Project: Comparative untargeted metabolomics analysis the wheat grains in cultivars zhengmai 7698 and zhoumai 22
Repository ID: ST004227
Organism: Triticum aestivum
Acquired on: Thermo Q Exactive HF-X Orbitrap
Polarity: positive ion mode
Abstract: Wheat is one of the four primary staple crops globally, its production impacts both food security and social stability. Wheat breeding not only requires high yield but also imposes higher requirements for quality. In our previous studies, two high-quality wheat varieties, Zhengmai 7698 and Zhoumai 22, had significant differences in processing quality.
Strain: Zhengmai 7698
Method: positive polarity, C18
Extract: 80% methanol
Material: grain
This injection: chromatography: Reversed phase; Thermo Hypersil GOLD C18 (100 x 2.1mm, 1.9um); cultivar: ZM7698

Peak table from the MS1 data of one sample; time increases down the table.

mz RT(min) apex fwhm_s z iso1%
796.614 1.23 7.6e6 2 - -
694.680 1.23 6.5e6 2 - -
612.717 1.23 5.0e6 2 - -
964.536 1.23 5.0e6 2 - -
778.642 1.23 4.7e6 2 - -
696.679 1.23 4.7e6 2 - -
510.784 1.23 4.6e6 3 - -
862.603 1.23 4.3e6 2 - -
630.690 1.23 4.2e6 2 - -
780.640 1.23 3.6e6 2 - -
628.779 1.24 1.6e7 2 - -
418.954 1.24 9.4e6 3 - -
334.992 1.24 8.6e6 2 - -
549.003 1.24 7.1e6 2 - -
586.876 1.24 4.2e6 2 - -
235.057 1.24 3.8e6 4 - -
201.016 1.24 3.7e6 5 - -
376.895 1.25 2.5e7 2 - -
460.857 1.25 1.6e7 2 - -
280.819 1.25 1.2e7 2 - -
410.986 1.25 1.2e7 5 1 12
532.703 1.25 8.5e6 2 - -
534.700 1.25 8.0e6 2 - -
282.816 1.25 6.7e6 2 - -
448.741 1.25 5.1e6 2 - -
181.962 1.25 3.9e6 2 - -
528.844 1.25 3.7e6 3 - -
227.116 1.25 3.6e6 2 - -
449.068 1.25 3.6e6 2 - -
372.236 1.26 1.2e7 2 - -
452.915 1.26 1.0e7 2 - -
363.008 1.26 8.0e6 2 - -
366.867 1.26 6.6e6 2 - -
411.099 1.26 5.4e6 3 1 23
194.033 1.26 3.4e6 5 - -
219.027 1.27 2.7e7 6 1 8
154.134 1.27 2.6e7 2 - -
212.852 1.27 1.9e7 4 - -
192.999 1.27 1.4e7 4 - -
373.030 1.27 1.3e7 4 1 10
217.155 1.27 1.3e7 2 - -
282.905 1.27 1.2e7 2 - -
130.098 1.27 1.2e7 3 - -
114.893 1.27 1.1e7 3 - -
158.093 1.27 1.1e7 3 - -
110.072 1.27 1.1e7 6 - -
551.089 1.27 1.0e7 3 1 17
246.181 1.27 1.0e7 2 - -
116.071 1.27 8.8e6 4 - -
170.093 1.27 8.2e6 3 - -
176.116 1.27 7.8e6 3 - -
284.903 1.27 7.0e6 2 - -
454.912 1.27 6.3e6 2 - -
356.837 1.27 6.1e6 2 - -
528.945 1.27 5.5e6 2 - -
417.922 1.27 5.2e6 3 - -
497.144 1.27 5.2e6 3 - -
439.038 1.27 4.9e6 3 - -
259.985 1.27 4.9e6 3 - -
325.040 1.27 4.6e6 3 - -
530.942 1.27 4.5e6 2 - -
427.076 1.27 4.4e6 4 - -
214.850 1.27 4.2e6 3 - -
321.845 1.27 3.5e6 2 - -
528.088 1.27 3.4e6 4 - -
266.160 1.28 2.2e7 3 1 10
174.896 1.28 1.1e7 4 - -
517.012 1.28 9.8e6 3 1 13
291.975 1.28 9.0e6 3 - -
247.913 1.28 8.7e6 3 - -
723.195 1.28 7.1e6 4 1 35
379.966 1.28 6.5e6 3 - -
513.123 1.28 5.9e6 3 - -
169.097 1.28 4.6e6 2 - -
344.905 1.28 4.1e6 3 - -
152.071 1.28 4.1e6 2 - -
395.059 1.28 3.8e6 5 - -
392.039 1.28 3.8e6 3 - -
418.155 1.28 3.7e6 5 - -
707.222 1.28 3.7e6 5 1 29
303.061 1.28 3.5e6 3 - -
448.166 1.28 3.3e6 3 - -
155.043 1.28 1.1e7 4 - -
254.019 1.28 9.5e6 3 - -
209.957 1.28 8.7e6 3 - -
185.032 1.28 7.2e6 3 - -
461.046 1.28 6.3e6 4 - -
501.039 1.28 3.6e6 3 - -
476.161 1.29 1.8e7 3 1 17
216.063 1.29 1.2e7 4 - -
335.074 1.29 7.4e6 5 - -
322.970 1.29 6.7e6 3 - -
181.071 1.29 5.3e6 4 - -
623.098 1.29 4.3e6 4 - -
206.055 1.29 3.7e6 5 - -
293.027 1.29 3.6e6 3 - -
279.048 1.30 1.9e7 3 - -
125.000 1.30 1.3e7 4 - -
285.014 1.30 1.2e7 3 - -
293.084 1.30 6.9e6 3 - -
367.140 1.30 5.7e6 3 - -
277.140 1.30 5.7e6 3 - -
243.184 1.30 5.5e6 2 - -
281.063 1.30 4.4e6 3 - -
236.993 1.30 4.2e6 3 - -
280.092 1.31 2.5e7 3 1 12
189.135 1.31 2.4e7 3 - -
441.177 1.31 1.5e7 3 - -
515.213 1.31 1.1e7 3 - -
247.058 1.31 9.7e6 3 - -
383.095 1.31 7.2e6 2 - -
203.053 1.31 6.9e6 6 - -
135.065 1.31 5.2e6 9 - -
272.134 1.31 5.1e6 3 - -
358.175 1.31 5.0e6 3 - -
132.066 1.31 5.0e6 3 - -
186.017 1.31 4.2e6 3 - -
263.074 1.31 4.1e6 3 - -
443.075 1.31 4.1e6 2 - -
105.105 1.31 3.6e6 3 - -
205.068 1.32 2.5e7 3 - -
183.087 1.32 1.7e7 4 - -
165.076 1.32 1.2e7 4 - -
191.032 1.32 1.1e7 3 - -
206.046 1.32 8.9e6 3 - -
175.058 1.32 8.6e6 3 - -
316.117 1.32 6.8e6 2 - -
159.077 1.32 6.0e6 5 - -
153.076 1.32 5.4e6 7 - -
340.081 1.32 5.4e6 4 - -
215.018 1.32 3.8e6 2 - -
553.169 1.32 3.7e6 2 - -
301.152 1.33 9.0e6 3 - -
331.117 1.33 8.7e6 3 - -
117.055 1.33 6.4e6 15 - -
176.103 1.33 5.8e6 7 - -
301.143 1.34 1.2e7 3 - -
339.099 1.34 6.8e6 2 - -
300.963 1.34 3.8e6 7 - -
292.198 1.34 3.7e6 3 - -
221.520 1.34 9.9e6 3 - -
413.145 1.34 8.9e6 2 - -
439.142 1.35 1.7e7 3 1 22
564.214 1.35 1.7e7 3 1 28
549.214 1.35 8.8e6 2 - -
469.323 1.35 6.4e6 1 - -
270.101 1.35 5.1e6 4 - -
166.053 1.35 4.0e6 5 - -
279.192 1.35 3.5e6 6 - -
118.429 1.36 6.3e6 3 - -
116.046 1.36 5.9e6 2 - -
117.745 1.36 5.8e6 5 - -
594.224 1.36 2.1e7 3 1 23
638.210 1.36 1.1e7 3 - -
221.523 1.36 1.1e7 5 - -
814.282 1.36 1.1e7 3 1 35
116.071 1.36 1.0e7 2 - -
236.163 1.36 8.9e6 4 - -
624.234 1.36 8.2e6 3 1 25
489.115 1.37 1.2e7 4 - -
144.048 1.37 8.9e6 20 - -
501.167 1.37 4.4e6 4 - -
432.171 1.37 2.4e7 4 1 22
475.177 1.37 2.1e7 3 - -
608.239 1.37 1.1e7 5 1 31
462.182 1.37 8.2e6 3 - -
192.087 1.37 6.4e6 4 - -
799.283 1.37 4.5e6 3 - -
472.166 1.37 4.3e6 3 - -
306.202 1.37 3.9e6 4 - -
124.040 1.38 2.0e7 2 - -
122.071 1.38 1.6e7 5 - -
867.237 1.38 1.3e7 3 1 38
266.124 1.38 1.2e7 5 - -
1047.301 1.38 6.1e6 3 - -
1029.288 1.38 4.7e6 5 - -
292.103 1.38 3.4e6 2 - -
687.174 1.39 8.4e6 3 - -
414.161 1.39 7.7e6 4 - -
248.113 1.39 7.4e6 5 - -
255.134 1.39 5.1e6 4 - -
112.051 1.39 4.5e6 5 - -
695.179 1.39 4.5e6 5 - -
261.037 1.39 4.1e6 9 - -
303.155 1.39 4.1e6 5 - -
768.245 1.39 3.4e6 13 - -
476.197 1.39 3.4e6 3 - -
173.092 1.39 3.3e6 5 - -
187.108 1.40 2.5e7 5 1 8
667.228 1.40 2.4e7 4 1 28
347.095 1.40 2.1e7 8 1 15
332.134 1.40 2.1e7 5 1 14
204.087 1.40 1.6e7 5 - -
241.071 1.40 1.4e7 5 - -
305.134 1.40 1.3e7 5 - -
253.071 1.40 1.3e7 5 - -
620.240 1.40 1.3e7 4 1 23
134.081 1.40 1.3e7 5 - -
236.150 1.40 1.2e7 5 - -
287.080 1.40 1.1e7 4 - -
